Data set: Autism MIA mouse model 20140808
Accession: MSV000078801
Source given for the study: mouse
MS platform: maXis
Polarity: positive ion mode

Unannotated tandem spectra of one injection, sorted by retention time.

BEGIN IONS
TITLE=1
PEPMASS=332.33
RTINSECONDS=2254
106.57 22
149.22 11
152.12 18
158.10 17
159.24 16
219.19 13
240.27 31
240.30 12
250.94 15
265.98 17
284.99 11
291.28 12
299.20 13
320.21 21
321.12 15
321.21 20
332.23 18
332.33 100
END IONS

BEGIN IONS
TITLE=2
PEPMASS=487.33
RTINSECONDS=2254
116.05 51
151.02 25
181.05 23
188.96 26
226.94 30
229.10 23
240.92 28
289.49 30
380.27 23
420.88 23
447.35 26
453.28 25
465.92 30
468.53 35
485.11 36
485.34 23
485.38 45
487.32 100
END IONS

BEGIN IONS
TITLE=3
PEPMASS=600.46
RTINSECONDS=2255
129.99 33
133.08 39
158.96 34
209.03 38
383.24 35
415.25 63
419.18 34
483.27 37
493.30 36
500.69 37
581.29 35
597.35 55
598.00 33
598.38 72
598.68 37
598.90 34
600.34 40
600.47 100
END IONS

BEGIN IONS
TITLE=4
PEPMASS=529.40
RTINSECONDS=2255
76.20 29
144.08 26
161.12 27
165.70 25
197.98 23
226.96 25
335.26 24
339.63 27
362.92 27
386.07 35
396.22 28
411.34 24
435.01 23
441.24 28
481.15 27
508.40 24
527.33 41
529.41 100
END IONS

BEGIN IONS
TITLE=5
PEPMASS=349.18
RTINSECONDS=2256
138.10 16
150.98 22
151.05 20
160.38 16
177.15 22
216.09 16
237.18 16
273.17 16
275.73 17
276.00 16
286.19 18
307.25 16
310.31 16
312.96 19
327.28 19
333.29 16
336.76 17
349.18 100
END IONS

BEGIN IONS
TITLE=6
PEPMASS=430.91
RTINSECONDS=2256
92.27 19
151.04 31
158.97 34
195.11 20
207.05 17
226.95 100
291.82 20
294.94 31
300.87 22
300.90 21
325.28 20
362.93 34
410.24 20
428.25 21
429.31 35
429.36 34
431.26 21
431.31 41
END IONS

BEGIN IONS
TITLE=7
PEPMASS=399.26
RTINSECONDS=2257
94.14 36
119.10 42
156.13 41
175.07 37
175.10 54
203.08 39
203.88 50
252.63 43
263.14 42
277.97 46
311.30 45
355.10 41
376.87 49
379.32 39
380.31 41
397.30 59
397.33 88
399.27 100
END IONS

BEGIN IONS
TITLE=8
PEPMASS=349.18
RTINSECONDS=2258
110.55 16
120.08 16
126.96 16
177.08 17
227.19 14
260.09 19
264.26 18
281.25 18
304.27 14
326.76 22
334.29 18
337.27 20
346.09 20
347.25 49
347.28 16
349.18 100
349.23 21
349.27 21
END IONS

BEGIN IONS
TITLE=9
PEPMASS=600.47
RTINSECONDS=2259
133.09 46
157.10 21
177.05 22
177.11 21
214.15 44
305.15 21
332.88 21
389.04 21
404.79 22
415.25 100
416.26 44
498.90 22
556.38 24
569.37 22
596.89 23
597.86 29
598.38 26
600.47 67
END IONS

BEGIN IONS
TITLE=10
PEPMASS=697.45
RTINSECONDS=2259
54.09 15
220.94 14
268.97 12
311.31 12
312.87 17
430.93 13
613.47 14
627.81 13
649.32 13
665.38 12
665.94 13
679.41 13
694.49 17
695.49 15
695.52 14
697.37 12
697.45 100
697.54 14
END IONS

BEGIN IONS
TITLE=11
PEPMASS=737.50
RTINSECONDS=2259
102.07 19
226.96 34
265.99 15
306.24 20
307.28 15
340.33 17
391.17 16
534.17 17
538.90 17
568.95 15
620.11 16
663.73 16
670.01 16
679.40 16
698.23 17
735.51 16
737.50 100
737.58 24
END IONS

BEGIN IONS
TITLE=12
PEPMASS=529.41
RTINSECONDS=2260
219.20 19
226.97 28
227.21 18
294.95 18
313.07 19
328.90 18
339.20 18
378.90 21
396.71 19
413.91 25
463.24 18
464.21 18
485.34 22
526.62 22
527.33 23
527.39 21
529.35 23
529.41 100
END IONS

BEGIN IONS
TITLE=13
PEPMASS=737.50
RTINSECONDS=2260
179.12 13
251.18 14
281.84 14
446.01 14
461.35 14
540.95 13
605.43 15
647.82 19
659.77 13
666.93 13
673.09 14
720.75 14
734.45 14
734.50 13
734.94 14
735.42 14
737.50 100
737.59 32
END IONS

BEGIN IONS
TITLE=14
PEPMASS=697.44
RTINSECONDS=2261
77.14 16
116.82 19
224.21 17
252.87 16
253.85 20
303.03 16
311.31 24
437.17 19
440.93 17
492.87 28
543.28 17
660.90 16
667.41 17
693.52 18
694.47 27
695.42 36
697.45 100
697.55 24
END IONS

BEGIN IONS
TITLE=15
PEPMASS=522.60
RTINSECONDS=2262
174.93 5
180.09 5
268.31 5
298.34 7
300.36 4
367.27 6
374.49 5
381.17 5
390.86 5
433.27 5
451.98 6
455.18 5
480.70 5
498.48 5
507.42 5
520.57 7
522.49 6
522.60 100
END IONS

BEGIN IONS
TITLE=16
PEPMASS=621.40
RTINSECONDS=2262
62.12 33
245.13 38
269.25 62
283.27 100
297.28 71
305.24 35
311.29 38
360.31 43
391.87 33
484.36 31
533.16 33
542.49 31
597.69 32
610.79 38
618.33 41
618.45 53
619.41 63
621.39 93
END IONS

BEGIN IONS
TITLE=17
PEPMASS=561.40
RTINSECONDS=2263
102.13 18
129.05 17
158.80 18
177.13 16
249.95 15
274.50 17
278.22 17
291.06 20
330.90 21
398.86 16
424.89 21
443.28 16
514.87 17
559.12 17
559.35 23
559.40 35
561.33 18
561.39 100
END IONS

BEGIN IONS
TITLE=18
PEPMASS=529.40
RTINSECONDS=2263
189.01 32
220.93 26
225.22 27
232.13 38
235.50 34
242.93 29
268.54 29
311.21 36
454.94 25
461.91 28
488.31 25
509.93 31
515.35 28
526.33 29
527.31 53
527.41 43
529.40 100
529.48 32
END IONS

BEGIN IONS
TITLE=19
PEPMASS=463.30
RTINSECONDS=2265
109.10 6
127.05 8
129.99 11
132.99 6
156.08 6
185.12 6
240.94 6
257.18 6
275.19 6
355.00 7
373.63 7
411.40 6
427.77 6
434.68 6
441.07 6
443.27 6
447.42 8
463.30 100
END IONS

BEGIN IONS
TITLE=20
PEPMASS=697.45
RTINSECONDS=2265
204.18 29
230.13 29
311.30 27
339.88 27
358.07 27
368.21 43
451.27 27
472.37 29
555.78 30
581.80 36
645.77 33
665.40 28
672.76 30
673.42 27
693.52 58
694.79 27
697.44 100
697.50 42
END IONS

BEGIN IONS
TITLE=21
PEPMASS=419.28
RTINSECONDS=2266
56.96 9
124.99 8
144.04 8
148.98 12
149.04 10
189.96 8
194.10 9
232.93 8
268.65 12
319.61 11
350.89 8
364.81 9
378.70 9
398.69 9
399.81 10
408.29 11
412.54 9
419.28 100
END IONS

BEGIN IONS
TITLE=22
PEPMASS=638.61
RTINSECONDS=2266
206.76 18
257.68 17
283.26 100
284.27 61
299.28 19
305.24 23
309.28 37
309.30 23
310.29 19
311.29 56
312.30 23
340.19 19
371.14 19
432.86 17
563.80 17
636.39 22
636.59 53
638.61 59
END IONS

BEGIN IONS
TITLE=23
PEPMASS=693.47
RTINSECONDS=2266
87.46 49
168.30 58
215.07 56
288.92 78
300.92 54
424.91 59
459.28 55
479.65 49
569.24 48
647.20 52
648.74 66
662.85 51
690.78 90
691.21 52
691.44 100
693.41 57
693.48 57
693.57 52
END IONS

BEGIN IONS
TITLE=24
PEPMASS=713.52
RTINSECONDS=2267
220.95 42
307.25 43
311.19 44
419.30 45
437.16 51
458.46 43
489.34 43
513.36 53
614.72 45
619.81 44
626.17 45
643.41 51
662.03 49
709.60 49
710.67 43
711.52 46
713.44 75
713.51 100
END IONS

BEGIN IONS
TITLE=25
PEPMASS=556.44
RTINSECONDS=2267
142.09 53
211.95 52
225.07 55
243.17 50
275.87 55
280.91 50
288.92 51
298.16 50
321.13 50
367.29 74
371.24 79
386.30 54
398.88 52
478.85 51
513.35 97
553.35 57
553.44 88
556.45 100
END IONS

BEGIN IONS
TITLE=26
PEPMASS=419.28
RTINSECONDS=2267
102.79 12
112.05 12
120.08 13
135.06 14
137.07 13
146.20 12
185.16 13
251.94 13
255.94 13
256.97 17
266.18 17
294.89 12
301.16 14
308.91 12
317.07 13
417.29 17
419.28 100
419.32 35
END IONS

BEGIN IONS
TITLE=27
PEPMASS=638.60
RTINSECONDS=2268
63.93 16
226.96 18
283.27 100
284.26 25
309.28 23
311.29 58
311.33 25
312.29 24
318.93 17
322.86 17
567.44 16
571.40 20
625.48 18
635.78 16
636.37 17
636.43 26
636.60 41
638.61 46
END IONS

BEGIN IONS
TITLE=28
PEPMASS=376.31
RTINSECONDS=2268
120.09 30
135.06 27
174.96 25
190.04 27
221.00 25
235.56 28
245.17 28
295.17 31
309.20 30
327.26 25
338.24 31
340.28 42
351.19 30
352.27 27
354.30 31
367.46 28
376.26 42
376.32 100
END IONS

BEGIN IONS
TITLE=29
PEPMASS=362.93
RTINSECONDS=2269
149.02 22
154.71 22
158.96 80
226.95 58
247.16 24
272.13 26
291.16 24
299.16 26
300.89 23
301.88 24
306.25 22
328.21 23
340.61 26
360.18 25
360.34 22
361.24 27
362.69 26
363.28 100
END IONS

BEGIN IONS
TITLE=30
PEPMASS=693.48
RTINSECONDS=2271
206.95 15
263.11 12
282.90 19
298.01 12
305.25 13
309.27 17
424.90 13
450.86 12
467.80 13
585.77 12
629.06 13
648.45 13
651.39 12
679.09 12
679.68 12
690.79 18
691.78 17
693.47 100
END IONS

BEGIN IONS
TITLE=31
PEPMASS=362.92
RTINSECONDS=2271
90.98 23
151.18 28
158.96 73
226.95 70
258.86 25
295.08 25
327.29 25
333.65 27
340.36 27
342.25 30
349.23 26
352.29 28
354.16 26
361.21 46
361.30 27
363.19 30
363.24 50
363.29 100
END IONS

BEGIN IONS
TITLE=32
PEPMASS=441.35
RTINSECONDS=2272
172.05 40
183.18 48
240.87 43
267.27 43
275.18 37
288.92 55
304.98 37
308.27 43
311.30 39
398.88 39
404.22 39
422.32 37
423.35 44
426.56 43
431.33 41
432.32 42
441.27 38
441.35 100
END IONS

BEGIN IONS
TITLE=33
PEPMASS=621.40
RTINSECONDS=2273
219.06 35
226.95 37
259.92 34
269.24 36
287.17 63
297.28 49
297.32 43
309.59 41
310.32 35
376.57 36
454.83 37
483.29 39
522.85 37
566.32 37
566.78 35
607.34 39
619.42 37
621.40 100
END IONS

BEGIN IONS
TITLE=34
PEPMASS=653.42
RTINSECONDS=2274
166.60 32
226.96 56
243.94 32
404.85 32
432.21 35
454.89 32
464.16 34
500.77 31
520.76 41
525.31 39
610.66 39
616.88 36
650.44 42
651.35 61
651.46 39
653.29 32
653.32 50
653.42 100
END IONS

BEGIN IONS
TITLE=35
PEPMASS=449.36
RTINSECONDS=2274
70.27 29
134.11 25
149.02 100
150.02 24
158.96 27
167.04 28
168.04 25
226.95 23
246.09 25
281.24 26
425.16 23
433.85 23
435.14 25
439.81 25
440.45 23
447.29 23
447.36 29
449.36 100
END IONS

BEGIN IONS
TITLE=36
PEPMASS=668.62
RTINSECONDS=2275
173.13 31
212.17 31
227.20 32
283.26 42
284.27 32
311.29 60
311.36 33
329.23 32
331.19 34
394.93 36
604.73 29
605.42 35
627.66 29
666.43 50
666.46 37
666.63 46
666.93 57
668.62 100
END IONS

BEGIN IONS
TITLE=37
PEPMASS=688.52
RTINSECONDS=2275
133.09 27
144.12 29
156.13 33
216.92 27
228.95 29
283.28 30
301.26 29
363.26 29
376.91 27
574.83 38
645.35 31
676.75 34
685.39 27
686.38 27
686.51 27
688.42 46
688.51 100
688.56 45
END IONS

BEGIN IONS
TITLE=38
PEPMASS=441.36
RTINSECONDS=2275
55.63 26
251.14 24
253.40 23
257.18 26
295.70 30
305.24 40
353.72 23
375.25 41
376.06 25
398.14 23
403.24 24
422.33 23
422.83 25
430.37 23
431.31 26
439.30 34
441.32 59
441.35 100
END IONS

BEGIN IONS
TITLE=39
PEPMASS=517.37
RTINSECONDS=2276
107.96 8
149.02 7
151.03 6
168.10 8
311.21 7
314.21 7
319.24 8
346.91 7
347.26 6
352.23 9
359.29 7
368.28 9
375.21 6
417.75 9
450.37 9
494.68 7
498.47 9
517.37 100
END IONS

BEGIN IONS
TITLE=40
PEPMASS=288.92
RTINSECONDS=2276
95.02 30
101.95 25
106.09 31
145.43 34
190.14 26
205.09 35
219.18 27
220.93 35
227.13 27
239.94 32
240.92 30
249.08 27
264.64 34
267.16 30
267.21 26
271.29 27
286.13 29
289.19 100
END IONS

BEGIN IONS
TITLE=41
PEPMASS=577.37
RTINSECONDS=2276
58.96 25
101.10 29
130.15 28
238.00 31
253.17 29
298.32 25
331.22 24
373.94 29
376.76 24
437.81 23
512.89 25
512.98 24
545.36 23
550.28 24
575.30 31
575.41 61
577.37 100
577.47 29
END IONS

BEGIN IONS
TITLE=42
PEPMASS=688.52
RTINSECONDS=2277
57.77 68
117.10 89
157.11 68
158.96 61
214.99 62
226.95 71
284.26 62
307.28 62
376.31 67
411.28 61
596.06 61
638.04 65
685.41 74
685.48 64
686.47 62
686.52 81
686.87 64
688.52 100
END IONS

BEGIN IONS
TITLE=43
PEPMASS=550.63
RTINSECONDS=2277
97.74 8
107.05 8
185.10 8
212.97 8
244.97 8
251.22 7
301.36 8
315.05 9
323.85 9
381.16 8
418.89 10
420.88 10
425.31 8
433.12 13
487.97 9
497.09 31
550.63 100
550.84 8
END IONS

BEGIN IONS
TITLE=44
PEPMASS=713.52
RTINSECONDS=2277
64.04 19
220.94 15
252.88 15
325.26 17
394.29 16
406.21 13
485.90 15
502.36 15
550.90 15
553.22 15
667.21 17
670.83 15
687.42 15
709.60 29
710.40 17
710.47 25
710.60 20
713.51 100
END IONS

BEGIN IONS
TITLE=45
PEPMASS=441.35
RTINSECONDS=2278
121.92 24
146.09 23
267.18 34
289.21 31
305.25 38
312.36 27
341.27 29
402.48 31
422.33 25
422.82 24
424.32 28
430.31 30
431.81 27
432.32 32
436.72 24
438.42 24
441.27 28
441.35 100
END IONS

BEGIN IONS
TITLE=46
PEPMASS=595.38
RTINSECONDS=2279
76.99 30
169.99 29
240.91 34
261.10 29
275.18 32
414.90 30
434.78 29
460.34 37
501.83 33
527.17 29
528.80 32
549.16 43
562.37 34
592.34 100
592.38 49
593.35 30
595.38 88
595.73 37
END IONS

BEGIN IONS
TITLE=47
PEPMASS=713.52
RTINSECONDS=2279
133.09 14
145.57 13
175.96 17
236.50 13
354.34 15
417.14 14
641.04 13
646.52 18
648.77 16
657.06 18
673.44 14
688.10 20
703.00 16
709.58 21
710.46 22
711.45 21
711.49 16
713.52 100
END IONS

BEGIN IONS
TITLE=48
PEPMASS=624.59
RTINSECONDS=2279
45.11 47
152.39 52
226.95 47
227.20 44
243.95 47
288.93 70
293.14 56
297.28 55
311.29 100
440.71 49
561.38 52
577.38 62
578.36 73
581.29 46
622.36 46
622.40 55
622.88 46
622.92 54
END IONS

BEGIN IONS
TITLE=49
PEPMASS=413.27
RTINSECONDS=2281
141.08 92
147.01 70
172.39 83
203.14 68
253.68 70
275.13 64
277.21 61
278.91 83
319.32 74
346.29 67
369.26 62
377.30 71
411.13 64
411.18 68
411.32 70
413.22 100
413.27 80
413.33 82
END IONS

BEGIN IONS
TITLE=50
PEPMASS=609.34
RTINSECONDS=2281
64.63 8
123.22 8
178.02 8
217.15 7
226.95 9
241.04 7
243.17 7
272.69 8
283.27 8
333.23 10
605.43 14
606.44 31
606.69 10
607.41 7
607.43 10
609.34 100
609.39 62
609.50 9
END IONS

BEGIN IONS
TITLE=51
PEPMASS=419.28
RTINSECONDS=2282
116.99 28
146.07 20
196.62 21
216.93 24
244.90 22
248.30 20
281.22 24
307.27 27
330.08 32
335.87 21
387.81 32
403.22 20
416.37 22
416.91 25
417.25 37
417.28 23
419.17 25
419.27 100
END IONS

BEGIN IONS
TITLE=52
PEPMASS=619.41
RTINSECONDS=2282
90.98 37
185.16 33
229.07 36
277.08 36
297.27 38
331.20 39
416.93 38
443.33 33
468.80 33
521.32 33
534.66 35
559.83 40
577.35 38
616.43 37
617.38 38
619.05 46
619.35 38
619.42 100
END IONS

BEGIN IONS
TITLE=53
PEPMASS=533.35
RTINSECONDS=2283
84.76 24
116.73 26
226.95 27
331.16 25
368.29 34
465.24 26
469.32 26
471.79 25
508.31 25
512.64 28
516.92 27
517.23 25
529.41 25
531.34 33
531.38 42
531.81 44
531.84 100
533.34 73
END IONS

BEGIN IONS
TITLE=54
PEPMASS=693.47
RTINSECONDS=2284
120.94 9
158.97 10
226.98 10
229.86 9
281.16 9
309.28 10
311.29 16
356.99 10
441.20 9
484.34 10
562.42 10
619.70 9
689.50 11
690.78 16
691.45 10
691.80 10
693.47 100
693.59 10
END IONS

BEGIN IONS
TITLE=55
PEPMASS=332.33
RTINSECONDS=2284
51.99 23
63.61 17
75.30 24
129.99 21
178.70 27
194.31 21
240.27 18
261.50 18
280.30 29
294.16 30
302.19 38
318.65 25
322.22 36
327.20 24
330.17 17
332.23 18
332.25 27
332.33 100
END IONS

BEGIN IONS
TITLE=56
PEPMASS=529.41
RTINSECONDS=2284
158.97 19
169.96 20
196.08 21
210.95 19
232.14 20
233.12 18
235.10 21
240.92 21
393.54 19
399.12 20
441.33 21
513.03 19
527.30 25
527.34 22
527.57 21
529.31 18
529.42 100
529.48 18
END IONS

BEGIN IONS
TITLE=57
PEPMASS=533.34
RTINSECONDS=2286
122.09 23
125.37 24
147.08 24
223.92 22
322.97 24
329.49 23
377.18 21
383.53 20
417.90 23
455.27 21
465.30 27
469.34 20
495.22 23
530.39 33
531.32 100
531.36 47
531.83 29
533.35 25
END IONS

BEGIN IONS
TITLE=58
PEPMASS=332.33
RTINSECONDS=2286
83.16 34
115.06 32
128.53 25
129.99 35
167.06 30
193.96 26
197.97 24
236.96 22
240.27 26
245.12 23
289.66 26
290.68 24
292.12 32
300.17 26
307.21 30
311.23 31
330.32 29
332.33 100
END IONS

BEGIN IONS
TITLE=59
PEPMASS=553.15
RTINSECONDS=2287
270.30 11
288.92 11
298.35 14
371.23 19
372.23 11
391.22 12
406.25 11
457.16 12
497.09 25
498.08 13
499.09 30
513.20 15
515.09 15
516.10 16
550.63 100
551.37 24
551.63 83
553.34 23
END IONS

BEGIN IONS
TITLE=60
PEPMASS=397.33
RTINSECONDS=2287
92.27 43
104.08 43
151.04 37
169.10 32
174.02 40
192.95 40
226.96 45
227.98 45
345.01 32
345.20 32
364.04 35
366.78 33
373.23 40
376.09 39
379.32 35
388.84 43
390.23 38
397.33 100
END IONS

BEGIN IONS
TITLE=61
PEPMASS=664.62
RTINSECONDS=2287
109.11 24
283.26 27
309.28 54
311.29 100
312.30 30
329.36 20
457.17 20
465.11 19
584.79 18
643.41 19
645.42 18
654.65 18
661.41 21
661.50 18
661.82 18
662.34 20
662.95 35
664.62 39
END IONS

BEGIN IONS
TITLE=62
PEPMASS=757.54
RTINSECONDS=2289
57.94 11
141.08 21
193.07 10
210.02 12
211.03 10
245.48 10
270.88 10
273.20 11
310.27 9
454.26 12
546.22 9
569.43 9
592.88 10
728.43 10
757.34 11
757.43 9
757.54 100
757.68 10
END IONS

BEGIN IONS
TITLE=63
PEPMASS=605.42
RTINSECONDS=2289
103.83 20
233.15 21
242.15 20
259.91 23
299.39 22
308.99 24
312.25 23
325.25 22
433.14 20
541.18 20
586.64 27
587.31 25
587.40 21
595.41 21
602.51 20
602.85 20
603.39 42
605.42 100
END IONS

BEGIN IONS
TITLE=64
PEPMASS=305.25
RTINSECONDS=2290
53.01 9
104.23 7
128.13 6
134.11 6
137.01 7
167.02 7
171.03 7
179.00 7
192.33 7
239.12 6
257.15 8
261.81 8
270.15 7
281.40 8
294.51 8
305.16 26
305.25 100
305.30 17
END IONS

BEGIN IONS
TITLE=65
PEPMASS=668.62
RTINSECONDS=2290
283.27 56
284.26 42
285.33 33
309.27 37
311.30 85
312.31 51
476.25 32
537.84 31
579.74 30
628.71 30
643.75 37
644.07 32
665.43 60
666.43 88
666.63 83
666.68 47
666.92 61
668.62 100
END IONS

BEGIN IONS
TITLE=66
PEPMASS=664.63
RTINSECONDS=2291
164.09 32
226.95 36
283.27 49
309.28 66
311.30 100
329.18 34
335.25 36
361.16 40
405.84 34
551.85 43
580.34 52
661.40 61
661.48 34
662.45 48
662.50 43
662.94 34
664.45 38
664.62 69
END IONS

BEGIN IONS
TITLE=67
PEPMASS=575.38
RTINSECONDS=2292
189.04 32
226.96 25
227.20 25
277.13 23
288.93 26
373.58 36
375.20 24
381.24 30
385.20 23
405.21 24
469.33 25
473.10 26
490.45 28
555.38 27
572.43 38
573.41 81
575.37 100
575.41 85
END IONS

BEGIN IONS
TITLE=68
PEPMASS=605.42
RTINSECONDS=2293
157.08 7
167.01 7
227.20 6
265.98 7
331.18 8
333.21 6
359.28 6
381.88 8
422.87 7
464.43 7
470.33 7
521.82 7
538.52 8
602.97 6
603.36 7
603.40 11
605.06 8
605.42 100
END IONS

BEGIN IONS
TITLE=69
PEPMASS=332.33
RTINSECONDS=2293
86.31 26
110.08 29
112.99 23
114.95 20
151.15 22
167.06 30
198.97 24
240.25 28
266.97 24
276.15 19
286.05 22
292.08 27
299.73 23
303.18 21
309.21 33
316.42 23
332.24 37
332.33 100
END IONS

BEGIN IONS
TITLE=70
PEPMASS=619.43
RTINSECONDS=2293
97.48 34
106.41 28
142.09 30
218.94 31
285.93 27
448.41 28
470.30 30
497.09 100
515.10 41
515.15 40
519.07 52
525.01 27
556.12 28
562.77 29
585.37 31
616.67 36
619.43 68
619.49 31
END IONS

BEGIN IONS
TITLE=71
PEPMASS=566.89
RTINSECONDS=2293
122.94 8
158.96 24
226.95 13
277.11 8
362.92 16
400.15 9
421.22 9
430.91 12
456.10 7
497.22 8
519.98 9
559.00 9
561.83 7
563.43 9
564.34 8
564.94 8
565.30 15
565.37 100
END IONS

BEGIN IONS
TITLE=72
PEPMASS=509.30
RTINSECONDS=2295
133.09 40
162.09 27
173.12 27
193.13 23
213.04 24
288.92 25
322.25 26
327.20 100
392.84 24
457.14 54
462.81 29
469.33 72
495.39 26
503.14 22
506.30 25
506.57 24
507.33 73
509.30 60
END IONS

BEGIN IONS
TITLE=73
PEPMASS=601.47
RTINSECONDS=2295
163.15 63
226.95 58
227.22 59
227.98 65
240.88 65
273.85 66
277.95 65
301.72 71
302.20 65
330.94 59
436.33 69
497.85 69
500.10 88
531.35 78
557.87 76
598.88 63
599.37 100
601.48 73
END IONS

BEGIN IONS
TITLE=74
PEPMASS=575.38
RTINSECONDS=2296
129.06 40
149.14 35
175.08 44
189.05 48
226.95 38
253.07 41
255.23 35
354.30 38
390.86 36
441.21 38
458.83 35
500.60 40
551.27 35
551.66 38
551.98 36
573.32 35
573.39 36
575.39 100
END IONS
